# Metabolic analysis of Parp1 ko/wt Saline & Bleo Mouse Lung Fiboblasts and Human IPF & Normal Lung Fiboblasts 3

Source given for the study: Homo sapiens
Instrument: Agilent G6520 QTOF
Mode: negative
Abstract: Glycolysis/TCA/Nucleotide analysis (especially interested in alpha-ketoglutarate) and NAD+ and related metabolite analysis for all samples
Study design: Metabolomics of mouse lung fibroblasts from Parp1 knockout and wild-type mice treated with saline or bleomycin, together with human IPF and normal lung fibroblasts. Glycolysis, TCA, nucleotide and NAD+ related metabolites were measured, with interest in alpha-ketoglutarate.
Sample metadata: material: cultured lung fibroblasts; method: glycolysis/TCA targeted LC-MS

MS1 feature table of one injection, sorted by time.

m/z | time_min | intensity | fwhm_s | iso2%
262.061 | 8.53 | 7.8e2 | 24 | -
709.943 | 8.53 | 6.0e2 | 33 | -
593.976 | 8.53 | 5.5e2 | 73 | -
387.013 | 8.54 | 5.6e2 | 10 | -
157.083 | 8.56 | 5.3e2 | 6 | -
242.219 | 8.57 | 5.8e2 | 11 | -
400.960 | 8.57 | 5.7e2 | 16 | -
130.993 | 8.57 | 5.1e2 | 12 | -
225.079 | 8.59 | 5.1e2 | 17 | -
263.050 | 8.61 | 9.2e2 | 9 | -
343.001 | 8.61 | 7.9e2 | 16 | -
398.956 | 8.62 | 6.1e2 | 7 | -
142.022 | 8.62 | 6.1e2 | 7 | -
269.077 | 8.64 | 9.5e2 | 24 | -
398.961 | 8.64 | 9.2e2 | 21 | -
199.169 | 8.66 | 6.7e2 | 34 | -
1036.076 | 8.68 | 4.9e2 | 12 | -
232.922 | 8.69 | 5.4e2 | 23 | -
248.041 | 8.71 | 1.2e3 | 12 | -
347.007 | 8.71 | 9.9e2 | 52 | -
242.175 | 8.71 | 7.3e2 | 20 | -
156.989 | 8.72 | 1.1e3 | 39 | -
116.073 | 8.72 | 6.8e2 | 72 | -
116.972 | 8.74 | 1.2e3 | 44 | -
715.968 | 8.74 | 7.1e2 | 21 | -
263.051 | 8.76 | 1.1e3 | 10 | -
311.167 | 8.76 | 8.7e2 | 26 | -
271.083 | 8.76 | 7.6e2 | 28 | -
298.999 | 8.76 | 7.4e2 | 6 | -
417.071 | 8.76 | 7.4e2 | 27 | -
357.933 | 8.76 | 6.7e2 | 17 | -
142.018 | 8.76 | 6.5e2 | 13 | -
274.052 | 8.78 | 1.0e3 | 11 | -
387.013 | 8.79 | 5.7e2 | 11 | -
262.061 | 8.79 | 5.0e2 | 8 | -
222.131 | 8.81 | 4.9e2 | 17 | -
174.989 | 8.82 | 7.2e2 | 14 | -
192.956 | 8.82 | 5.7e2 | 15 | -
223.018 | 8.84 | 8.3e2 | 15 | -
811.539 | 8.84 | 7.8e2 | 10 | -
183.002 | 8.84 | 5.9e2 | 33 | -
541.134 | 8.86 | 1.2e3 | 16 | -
248.043 | 8.86 | 9.6e2 | 16 | -
235.179 | 8.86 | 9.0e2 | 48 | -
199.935 | 8.86 | 8.7e2 | 6 | -
279.230 | 8.86 | 7.9e2 | 28 | -
540.142 | 8.87 | 6.3e2 | 11 | -
392.089 | 8.89 | 1.0e3 | 20 | -
340.995 | 8.89 | 6.7e2 | 12 | -
357.927 | 8.89 | 5.7e2 | 7 | -
994.025 | 8.91 | 6.1e2 | 66 | -
344.937 | 8.91 | 5.8e2 | 7 | -
828.988 | 8.91 | 5.3e2 | 55 | -
299.004 | 8.92 | 1.1e3 | 26 | -
171.103 | 8.92 | 9.2e2 | 10 | -
693.972 | 8.92 | 8.6e2 | 14 | -
263.055 | 8.92 | 8.6e2 | 15 | -
785.980 | 8.92 | 7.9e2 | 15 | -
387.018 | 8.92 | 6.3e2 | 11 | -
709.947 | 8.92 | 5.0e2 | 7 | -
287.981 | 8.94 | 6.5e2 | 6 | -
978.977 | 8.96 | 9.2e2 | 85 | -
303.232 | 8.96 | 8.8e2 | 20 | -
796.024 | 8.96 | 8.1e2 | 13 | -
449.948 | 8.96 | 7.8e2 | 10 | -
151.048 | 8.96 | 6.8e2 | 15 | -
357.933 | 8.96 | 6.7e2 | 6 | -
199.170 | 8.96 | 6.5e2 | 15 | -
481.962 | 8.96 | 5.8e2 | 15 | -
417.076 | 8.96 | 5.8e2 | 7 | -
968.995 | 8.96 | 5.7e2 | 51 | -
725.525 | 8.96 | 5.7e2 | 34 | -
286.102 | 8.96 | 5.6e2 | 18 | -
469.010 | 8.96 | 5.3e2 | 7 | -
962.995 | 8.96 | 5.3e2 | 8 | -
1043.052 | 8.96 | 5.1e2 | 17 | -
127.005 | 8.97 | 7.8e2 | 6 | -
352.116 | 8.97 | 6.0e2 | 9 | -
223.021 | 8.99 | 7.5e2 | 17 | -
596.942 | 8.99 | 7.5e2 | 23 | -
580.968 | 8.99 | 6.7e2 | 28 | -
559.987 | 8.99 | 5.2e2 | 10 | -
684.001 | 9.01 | 5.5e2 | 17 | -
130.087 | 9.02 | 7.2e2 | 75 | -
523.030 | 9.02 | 7.2e2 | 20 | -
374.037 | 9.02 | 7.0e2 | 15 | -
221.021 | 9.02 | 6.0e2 | 12 | -
723.504 | 9.02 | 5.5e2 | 11 | -
171.100 | 9.04 | 9.5e2 | 10 | -
287.981 | 9.04 | 8.6e2 | 17 | -
662.021 | 9.04 | 8.4e2 | 17 | -
912.043 | 9.04 | 7.4e2 | 11 | -
263.050 | 9.04 | 6.8e2 | 6 | -
417.069 | 9.04 | 6.7e2 | 9 | -
176.990 | 9.04 | 6.4e2 | 16 | -
846.972 | 9.04 | 6.1e2 | 14 | -
824.987 | 9.04 | 5.9e2 | 17 | -
540.137 | 9.04 | 5.0e2 | 20 | -
785.975 | 9.06 | 1.1e3 | 5 | -
253.219 | 9.06 | 9.2e2 | 8 | -
